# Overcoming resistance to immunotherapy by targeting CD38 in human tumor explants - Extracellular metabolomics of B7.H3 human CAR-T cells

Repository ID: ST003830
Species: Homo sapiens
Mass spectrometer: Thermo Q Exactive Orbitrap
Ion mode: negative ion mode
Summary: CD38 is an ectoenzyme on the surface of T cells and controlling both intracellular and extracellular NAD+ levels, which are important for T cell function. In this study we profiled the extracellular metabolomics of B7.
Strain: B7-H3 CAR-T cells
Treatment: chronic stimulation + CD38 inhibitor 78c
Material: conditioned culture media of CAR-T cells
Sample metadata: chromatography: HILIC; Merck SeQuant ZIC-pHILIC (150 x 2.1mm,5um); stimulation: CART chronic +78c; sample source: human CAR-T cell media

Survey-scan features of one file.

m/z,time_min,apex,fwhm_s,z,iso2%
370.061,8.31,6.9e5,9,-,-
128.983,8.31,4.1e5,32,-,-
166.034,8.31,3.3e5,10,-,-
179.018,8.31,3.2e5,14,-,-
272.077,8.31,3.1e5,10,-,-
375.056,8.31,2.9e5,25,-,-
376.049,8.31,2.6e5,15,-,-
457.062,8.31,2.5e5,12,-,-
97.004,8.31,2.5e5,13,-,-
245.113,8.33,1.4e6,10,1,-
495.115,8.33,1.2e6,9,-,-
381.084,8.33,1.1e6,10,-,-
260.979,8.33,8.3e5,13,-,-
269.961,8.33,5.7e5,12,-,-
363.073,8.33,5.6e5,12,-,-
165.019,8.33,4.4e5,25,-,-
249.024,8.33,3.1e5,18,-,-
346.117,8.33,3.0e5,7,-,-
167.082,8.33,2.7e5,10,-,-
543.152,8.33,2.6e5,8,-,-
334.074,8.33,2.6e5,8,-,-
370.140,8.35,1.5e6,8,-,-
181.062,8.35,3.9e5,8,-,-
451.125,8.35,3.5e5,9,-,-
201.040,8.37,2.2e6,28,-,-
271.959,8.37,5.4e5,12,-,-
391.116,8.37,5.2e5,7,-,-
370.014,8.37,3.9e5,9,-,-
372.011,8.37,3.7e5,8,-,-
494.119,8.37,3.4e5,10,-,-
475.109,8.37,3.1e5,8,-,-
309.099,8.37,2.9e5,12,-,-
207.068,8.39,1.0e6,15,-,-
227.114,8.39,1.0e6,12,-,-
294.082,8.39,7.3e5,12,-,-
114.030,8.39,5.9e5,15,-,-
163.061,8.39,5.9e5,12,-,-
345.103,8.39,5.3e5,10,-,-
117.036,8.39,4.7e5,18,-,-
373.069,8.39,4.5e5,8,-,-
270.927,8.39,3.4e5,9,-,-
224.762,8.39,3.2e5,9,-,-
252.883,8.39,2.9e5,7,-,-
496.118,8.39,2.4e5,8,-,-
270.945,8.41,2.4e6,9,1,100
142.917,8.41,6.3e5,10,-,-
282.975,8.41,6.2e5,6,-,-
258.945,8.41,5.6e5,13,-,-
280.977,8.41,5.2e5,7,-,-
353.035,8.41,3.9e5,17,-,-
288.992,8.41,3.7e5,8,-,-
247.993,8.41,3.5e5,6,-,-
268.929,8.41,3.4e5,8,-,-
290.990,8.41,3.0e5,8,-,-
366.969,8.41,3.0e5,6,-,-
254.881,8.41,2.9e5,9,-,-
275.088,8.41,2.8e5,22,-,-
246.946,8.41,2.7e5,6,-,-
364.971,8.41,2.7e5,7,-,-
212.056,8.43,2.2e6,8,1,-
133.014,8.43,2.0e6,33,-,-
354.108,8.43,1.9e6,8,-,-
284.048,8.43,1.2e6,12,-,-
140.919,8.43,7.1e5,12,-,-
365.083,8.43,4.3e5,7,-,-
239.030,8.43,4.0e5,7,-,-
304.680,8.43,4.0e5,5,-,-
226.938,8.43,3.6e5,14,-,-
302.682,8.43,3.3e5,5,-,-
122.072,8.43,3.1e5,7,-,-
331.053,8.45,6.3e5,7,-,-
244.948,8.45,5.0e5,9,-,-
224.940,8.45,4.1e5,10,-,-
291.083,8.45,3.0e5,13,-,-
176.817,8.45,2.6e5,6,-,-
195.810,8.47,2.5e6,10,-,-
178.815,8.47,4.5e5,8,-,-
345.074,8.47,4.4e5,10,-,-
317.108,8.47,4.4e5,14,-,-
291.071,8.47,3.2e5,8,-,-
269.013,8.49,1.9e6,13,-,-
199.804,8.49,1.5e6,10,-,-
242.950,8.49,6.2e5,9,-,-
245.125,8.49,5.5e5,14,-,-
246.964,8.49,5.4e5,6,-,-
244.966,8.49,5.4e5,5,-,-
343.033,8.49,5.2e5,7,-,-
157.012,8.49,3.7e5,17,-,-
266.930,8.49,3.7e5,9,-,-
331.077,8.49,3.6e5,15,-,-
214.955,8.51,1.6e6,8,-,-
321.044,8.51,1.1e6,11,-,-
351.054,8.51,9.4e5,7,-,-
268.017,8.51,6.4e5,9,-,-
164.836,8.51,5.7e5,11,-,-
334.991,8.51,5.0e5,7,-,-
222.998,8.51,4.6e5,11,-,-
134.987,8.51,3.9e5,8,-,-
331.087,8.51,3.8e5,6,-,-
313.022,8.53,1.5e6,8,-,-
216.953,8.53,1.4e6,9,-,-
192.988,8.53,1.2e6,8,-,-
194.996,8.53,4.5e5,8,-,-
329.072,8.54,2.7e6,10,1,-
271.066,8.54,1.9e6,7,-,-
341.017,8.54,1.9e6,9,-,-
349.038,8.54,1.5e6,9,-,-
220.983,8.54,1.3e6,11,-,-
161.026,8.54,7.7e5,10,-,-
172.072,8.54,4.8e5,17,-,-
301.077,8.54,4.5e5,7,-,-
266.998,8.56,1.7e6,14,-,-
160.842,8.56,1.6e6,14,-,-
233.047,8.56,1.1e6,9,-,-
238.006,8.56,8.3e5,10,-,-
233.077,8.56,8.0e5,9,-,-
369.012,8.56,7.6e5,10,-,-
136.891,8.56,7.1e5,13,-,-
383.026,8.56,5.5e5,8,-,-
208.985,8.56,5.4e5,16,-,-
355.051,8.56,5.1e5,28,-,-
76.763,8.56,4.6e5,7,-,-
304.048,8.56,4.1e5,10,-,-
101.004,8.56,4.0e5,7,-,-
293.068,8.58,2.1e6,8,-,-
386.089,8.58,1.7e6,6,-,-
277.037,8.58,1.3e6,6,-,-
247.026,8.58,1.1e6,6,-,-
317.031,8.58,1.1e6,7,-,-
203.036,8.58,9.9e5,8,-,-
414.084,8.58,9.7e5,5,-,-
290.056,8.58,8.5e5,6,-,-
189.021,8.58,8.2e5,7,-,-
419.065,8.58,7.6e5,5,-,-
449.074,8.58,7.6e5,9,-,-
247.062,8.58,6.2e5,7,-,-
305.031,8.58,5.9e5,8,-,-
325.058,8.58,5.9e5,6,-,-
413.036,8.58,5.0e5,11,-,-
266.001,8.58,3.8e5,18,-,-
231.031,8.58,3.6e5,5,-,-
202.040,8.58,3.5e5,7,-,-
343.088,8.60,2.2e6,7,-,-
363.037,8.60,1.8e6,6,-,-
315.092,8.60,1.6e6,7,-,-
495.096,8.60,1.1e6,3,-,-
185.009,8.60,1.1e6,10,-,-
477.068,8.60,8.1e5,10,-,-
531.135,8.60,7.6e5,5,-,-
391.068,8.60,5.9e5,6,-,-
202.035,8.60,5.8e5,30,-,-
362.041,8.60,5.7e5,5,-,-
132.867,8.60,5.6e5,20,-,-
203.019,8.60,4.2e5,7,-,-
164.983,8.60,2.5e5,16,-,-
189.040,8.62,2.1e6,11,-,-
228.993,8.62,1.7e6,8,-,-
369.120,8.62,1.7e6,7,-,-
245.042,8.62,1.6e6,20,-,-
539.122,8.62,1.1e6,6,-,-
447.061,8.62,1.1e6,7,-,-
493.099,8.62,1.0e6,8,-,-
291.071,8.62,9.1e5,5,-,-
247.045,8.62,9.1e5,10,-,-
511.126,8.62,7.9e5,6,-,-
213.051,8.62,7.8e5,7,-,-
525.106,8.62,6.5e5,5,-,-
538.125,8.62,5.8e5,5,-,-
427.052,8.62,5.5e5,5,-,-
185.056,8.62,5.2e5,22,-,-
188.056,8.62,4.8e5,8,-,-
206.030,8.62,3.2e5,8,-,-
280.103,8.64,2.7e6,10,1,-
262.056,8.64,1.8e6,8,-,-
447.030,8.64,7.6e5,7,-,-
216.050,8.64,6.7e5,21,-,-
449.029,8.64,6.3e5,5,-,-
275.087,8.64,5.6e5,15,-,-
130.889,8.64,5.2e5,5,-,-
136.877,8.64,4.9e5,13,-,-
455.046,8.64,4.5e5,5,-,-
307.083,8.64,4.4e5,6,-,-
541.137,8.64,4.0e5,5,-,-
247.039,8.64,3.5e5,5,-,-
124.040,8.64,2.6e5,9,-,-
507.055,8.66,1.3e6,9,-,-
471.078,8.66,1.2e6,8,-,-
282.032,8.66,1.2e6,14,-,-
217.018,8.66,1.0e6,5,-,-
176.071,8.66,6.6e5,15,-,-
230.066,8.66,5.4e5,14,-,-
190.071,8.66,5.0e5,7,-,-
243.050,8.66,4.9e5,11,-,-
292.066,8.66,4.5e5,8,-,-
509.052,8.66,3.7e5,8,-,-
244.045,8.66,3.2e5,5,-,-
274.056,8.66,3.2e5,6,-,-
110.024,8.66,2.4e5,6,-,-
245.077,8.68,2.5e6,9,-,-
318.009,8.68,2.1e6,13,-,-
